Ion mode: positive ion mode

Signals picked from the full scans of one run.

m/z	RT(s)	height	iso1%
226.955	1041	3.4e1	-
631.609	1041	3.2e1	-
716.700	1041	3.0e1	-
559.496	1041	2.8e1	-
498.509	1041	2.6e1	-
501.409	1041	1.6e1	-
644.599	1041	5.4e1	-
540.552	1041	5.1e1	-
565.544	1041	5.0e1	-
542.568	1041	2.2e1	-
529.452	1041	1.9e1	-
750.536	1041	1.8e1	-
514.541	1041	1.5e1	-
147.935	1041	1.2e1	-
576.540	1042	5.7e1	-
638.657	1042	5.1e1	-
614.551	1042	4.7e1	-
520.479	1042	3.2e1	-
508.480	1042	2.9e1	-
728.697	1042	2.9e1	-
570.594	1042	2.8e1	-
572.499	1042	2.5e1	-
511.494	1042	2.5e1	-
506.467	1042	2.3e1	-
538.531	1042	5.6e1	-
577.545	1042	5.5e1	-
651.649	1042	4.0e1	-
677.662	1042	3.4e1	-
339.352	1042	3.3e1	-
661.640	1042	3.2e1	-
512.514	1042	3.0e1	-
597.499	1042	2.0e1	-
624.631	1043	5.6e1	-
619.589	1043	5.0e1	-
615.556	1043	3.8e1	-
647.618	1043	3.5e1	-
526.531	1043	3.3e1	-
541.447	1043	1.5e1	-
623.641	1043	4.4e1	-
562.527	1043	3.9e1	-
557.491	1043	2.7e1	-
518.466	1043	2.4e1	-
491.430	1043	2.4e1	-
528.546	1043	1.8e1	-
616.572	1044	5.2e1	-
602.558	1044	5.1e1	-
617.583	1044	4.4e1	-
642.595	1044	3.9e1	-
560.521	1044	3.6e1	-
521.480	1044	3.3e1	-
504.459	1044	2.0e1	-
621.610	1044	4.5e1	-
601.537	1044	4.1e1	-
657.602	1044	2.5e1	-
705.708	1044	2.4e1	-
487.381	1044	2.1e1	-
419.338	1044	1.5e1	-
576.547	1045	5.8e1	-
589.549	1045	5.0e1	-
688.654	1045	4.8e1	-
641.565	1045	3.2e1	-
674.653	1045	5.4e1	70
579.563	1045	4.8e1	-
559.489	1045	2.6e1	-
511.502	1045	2.4e1	-
507.456	1045	2.1e1	-
100.107	1045	1.3e1	-
644.614	1046	4.6e1	-
702.667	1046	4.6e1	-
532.475	1046	3.3e1	-
541.431	1046	1.5e1	-
466.445	1046	1.4e1	-
438.402	1046	1.4e1	-
524.517	1046	5.2e1	-
575.537	1046	4.3e1	-
597.607	1046	3.8e1	-
659.622	1046	3.4e1	-
489.414	1046	1.6e1	-
282.234	1046	1.0e1	-
588.543	1047	4.6e1	-
631.587	1047	4.2e1	-
549.517	1047	3.6e1	-
570.600	1047	2.5e1	-
692.677	1047	5.7e1	-
602.566	1047	5.1e1	-
629.575	1047	3.7e1	-
714.701	1047	2.8e1	-
265.971	1047	2.6e1	-
215.128	1047	1.8e1	-
479.433	1047	1.4e1	-
124.087	1047	1.3e1	-
605.578	1048	5.4e1	-
616.582	1048	4.9e1	-
158.966	1048	2.5e1	-
129.992	1048	2.4e1	-
710.643	1048	2.3e1	-
111.021	1048	1.1e1	-
536.514	1048	5.5e1	-
617.585	1048	3.9e1	-
656.607	1048	3.2e1	-
495.466	1048	2.4e1	-
492.461	1048	1.6e1	-
326.883	1048	1.4e1	-
697.666	1048	1.4e1	-
590.566	1049	5.9e1	-
571.495	1049	4.1e1	-
539.535	1049	3.2e1	-
480.462	1049	2.3e1	-
490.426	1049	1.5e1	-
111.094	1049	1.4e1	-
600.548	1049	4.5e1	-
560.513	1049	3.9e1	-
625.663	1049	2.7e1	-
696.649	1049	2.5e1	-
530.468	1049	2.2e1	-
638.644	1050	5.6e1	-
663.642	1050	4.9e1	-
654.592	1050	3.0e1	-
570.497	1050	2.6e1	-
505.444	1050	2.1e1	-
744.741	1050	1.7e1	-
497.482	1050	1.7e1	-
544.468	1050	1.7e1	-
766.736	1050	1.3e1	-
741.712	1050	1.2e1	-
454.456	1050	9.4e0	-
647.617	1050	5.8e1	-
658.611	1050	4.8e1	-
553.539	1050	3.6e1	-
673.649	1050	3.1e1	-
512.515	1050	2.8e1	-
158.970	1050	2.7e1	-
583.606	1050	2.2e1	-
515.432	1050	1.6e1	-
739.651	1050	9.6e0	-
631.585	1051	4.1e1	-
478.440	1051	1.6e1	-
529.441	1051	1.6e1	-
171.149	1051	1.0e1	-
550.534	1051	5.8e1	-
576.556	1051	5.6e1	-
536.521	1051	5.4e1	-
621.612	1051	5.1e1	-
591.556	1051	4.9e1	-
658.623	1051	4.7e1	-
537.515	1051	4.2e1	-
651.665	1051	3.5e1	-
700.660	1051	3.4e1	-
642.599	1051	3.3e1	-
523.501	1051	3.1e1	-
575.526	1052	4.0e1	-
623.623	1052	3.7e1	-
671.624	1052	2.8e1	-
129.988	1052	1.3e1	-
554.561	1052	5.9e1	-
519.458	1052	2.8e1	-
498.503	1052	2.5e1	-
597.494	1052	2.0e1	-
503.433	1052	1.5e1	-
725.678	1052	1.2e1	-
579.563	1053	5.8e1	-
554.568	1053	5.1e1	-
534.498	1053	3.5e1	-
656.619	1053	3.4e1	-
627.552	1053	2.1e1	-
555.455	1053	1.6e1	-
466.454	1053	1.4e1	-
561.510	1053	4.4e1	-
522.505	1053	4.1e1	-
614.562	1053	3.8e1	-
546.501	1053	3.0e1	-
507.472	1053	2.4e1	-
730.691	1053	2.3e1	-
712.676	1053	2.1e1	-
491.438	1053	1.8e1	-
586.531	1054	3.1e1	-
595.599	1054	4.3e1	-
182.194	1054	3.9e1	-
657.606	1054	2.7e1	-
477.405	1054	1.8e1	-
128.148	1055	4.4e1	-
512.507	1055	3.1e1	-
556.576	1055	2.9e1	-
598.652	1055	1.6e1	-
660.629	1055	5.4e1	-
782.207	1055	4.8e1	-
102.091	1055	2.6e1	-
144.143	1055	2.4e1	-
215.132	1055	1.8e1	-
609.617	1056	4.0e1	-
509.480	1056	2.4e1	-
570.463	1056	1.7e1	-
552.546	1056	5.9e1	-
551.536	1056	4.7e1	-
577.553	1056	4.5e1	-
145.991	1056	3.5e1	-
129.991	1056	2.8e1	-
695.666	1056	2.6e1	-
170.102	1056	1.4e1	-
406.335	1056	1.2e1	-
674.651	1057	5.2e1	-
619.600	1057	4.3e1	-
273.170	1057	3.0e1	-
559.483	1057	3.0e1	-
714.690	1057	2.6e1	-
128.145	1057	2.4e1	-
141.145	1057	2.2e1	-
362.937	1057	3.9e1	-
518.474	1057	2.5e1	-
542.569	1057	2.4e1	-
678.673	1058	5.7e1	-
616.569	1058	5.6e1	-
602.556	1058	5.1e1	-
630.599	1058	4.7e1	-
617.581	1058	4.1e1	-
548.521	1058	3.9e1	-
635.634	1058	3.8e1	-
507.465	1058	2.0e1	-
466.431	1058	1.4e1	-
615.554	1058	5.1e1	-
629.561	1058	4.0e1	-
526.530	1058	3.3e1	-
571.510	1058	3.1e1	-
498.902	1058	2.6e1	-
716.691	1058	2.4e1	-
634.883	1058	2.4e1	-
482.470	1058	1.7e1	-
304.976	1058	1.5e1	-
576.556	1059	5.8e1	-
570.594	1059	3.3e1	-
655.584	1059	3.0e1	-
545.496	1059	2.3e1	-
469.934	1059	2.2e1	-
339.360	1059	1.9e1	-
802.812	1059	1.4e1	-
112.089	1059	1.1e1	-
250.183	1059	1.1e1	-
574.531	1059	4.7e1	-
522.506	1059	3.6e1	-
558.511	1059	2.3e1	-
1142.959	1059	1.0e1	-
562.539	1060	5.4e1	-
686.650	1060	4.4e1	-
524.518	1060	4.1e1	-
520.485	1060	3.3e1	-
605.577	1060	6.0e1	-
430.922	1060	5.3e1	-
666.671	1060	5.2e1	-
568.575	1060	4.8e1	-
628.583	1060	4.3e1	-
560.506	1060	4.1e1	-
627.573	1060	3.6e1	-
712.665	1060	2.6e1	-
532.481	1060	2.2e1	-
541.550	1060	2.2e1	-
469.453	1060	1.3e1	-
607.590	1061	5.5e1	-
674.662	1061	5.0e1	-
540.557	1061	4.7e1	-
510.498	1061	3.6e1	-
531.456	1061	2.9e1	-
496.500	1061	2.6e1	-
511.500	1061	2.4e1	-
518.464	1061	2.1e1	-
124.091	1061	1.0e1	-
658.630	1061	5.4e1	-
635.610	1061	4.8e1	-
567.565	1061	4.3e1	-
657.612	1061	3.1e1	-
545.485	1061	2.9e1	-
501.431	1061	1.1e1	-
674.644	1062	5.7e1	-
588.547	1062	5.5e1	-
656.615	1062	4.5e1	-
536.520	1062	4.4e1	-
704.685	1062	3.9e1	-
498.499	1062	2.4e1	-
497.480	1062	2.0e1	-
443.340	1062	1.5e1	-
527.537	1062	1.4e1	-
609.608	1062	4.9e1	-
265.965	1062	4.5e1	-
600.548	1062	3.9e1	-
641.584	1062	3.0e1	-
491.433	1062	2.3e1	-
505.437	1062	2.1e1	-
530.850	1062	1.8e1	-
1100.948	1062	1.6e1	-
581.579	1063	5.7e1	-
577.546	1063	5.5e1	-
688.666	1063	4.7e1	-
672.638	1063	4.7e1	-
619.588	1063	4.7e1	-
526.541	1063	3.7e1	-
561.513	1063	3.7e1	-
559.505	1063	3.6e1	-
522.496	1063	3.2e1	-
557.483	1063	2.9e1	-
523.495	1063	2.8e1	-
576.545	1063	6.0e1	-
551.527	1063	4.8e1	-
537.521	1063	3.8e1	-
629.580	1063	3.7e1	-
510.505	1063	3.2e1	-
493.450	1063	2.1e1	-
552.546	1064	5.9e1	-
568.578	1064	5.8e1	-
587.516	1064	5.2e1	-
549.521	1064	5.1e1	-
614.577	1064	4.6e1	-
686.644	1064	3.9e1	-
651.547	1064	1.5e1	-
733.740	1064	1.5e1	-
550.531	1064	5.4e1	-
603.566	1064	5.3e1	-
616.580	1064	5.2e1	-
562.533	1064	5.1e1	-
645.604	1064	4.5e1	-
548.512	1064	4.3e1	-
535.503	1064	3.9e1	-
519.467	1064	2.8e1	-
732.758	1064	2.1e1	-
730.709	1064	2.0e1	-
1086.961	1064	1.5e1	67
478.437	1064	1.5e1	-
740.693	1064	1.5e1	-
652.678	1065	5.3e1	-
644.599	1065	4.8e1	-
593.579	1065	4.7e1	-
659.625	1065	4.0e1	-
567.572	1065	3.9e1	-
523.510	1065	3.2e1	-
746.738	1065	2.9e1	-
129.992	1065	2.6e1	-
136.027	1065	2.5e1	-
742.702	1065	2.1e1	-
589.542	1065	4.9e1	-
647.614	1065	4.5e1	-
678.685	1065	4.4e1	-
553.550	1065	4.0e1	-
521.487	1065	3.0e1	-
339.357	1065	1.5e1	-
538.533	1066	5.4e1	-
591.565	1066	5.2e1	-
581.589	1066	4.6e1	-
585.514	1066	4.1e1	-
700.660	1066	2.9e1	-
652.578	1066	2.7e1	-
639.545	1066	2.1e1	-
529.440	1066	2.1e1	-
466.431	1066	1.9e1	-
1055.933	1066	1.6e1	-
563.532	1066	4.3e1	-
539.523	1066	3.5e1	-
547.492	1066	3.2e1	-
489.414	1066	1.9e1	-
484.486	1066	1.7e1	-
147.936	1067	1.2e1	-
468.468	1068	9.9e0	-
665.671	1068	4.3e1	-
651.663	1068	3.8e1	-
190.983	1069	6.0e1	-
103.510	1069	5.2e1	-
183.967	1069	4.3e1	-
400.807	1070	2.1e1	-
239.896	1071	5.9e1	-
370.840	1071	4.8e1	-
169.978	1071	4.7e1	-
125.966	1071	2.8e1	-
110.518	1071	2.2e1	-
271.897	1072	2.9e1	-
259.896	1072	4.8e1	-
112.961	1073	3.9e1	-
214.896	1073	2.7e1	-
254.919	1074	5.6e1	-
133.932	1074	4.7e1	-
174.955	1074	4.6e1	-
163.995	1074	1.3e1	-
102.095	1074	1.1e1	-
270.896	1075	5.1e1	-
294.868	1075	2.0e1	-
420.799	1075	3.6e1	-
109.027	1076	1.8e1	-
108.966	1076	1.2e1	-
171.999	1076	5.2e1	-
140.958	1077	3.0e1	-
494.818	1077	2.7e1	-
100.014	1077	1.6e1	-
148.474	1077	1.1e1	-
117.941	1077	2.8e1	-
260.884	1077	2.6e1	-
110.521	1078	3.3e1	-
153.005	1078	2.0e1	-
597.663	1078	1.4e1	-
375.794	1078	1.3e1	-
275.895	1078	5.8e1	-
136.465	1078	1.7e1	-
112.957	1079	4.5e1	-
263.871	1079	3.8e1	-
512.837	1079	3.2e1	-
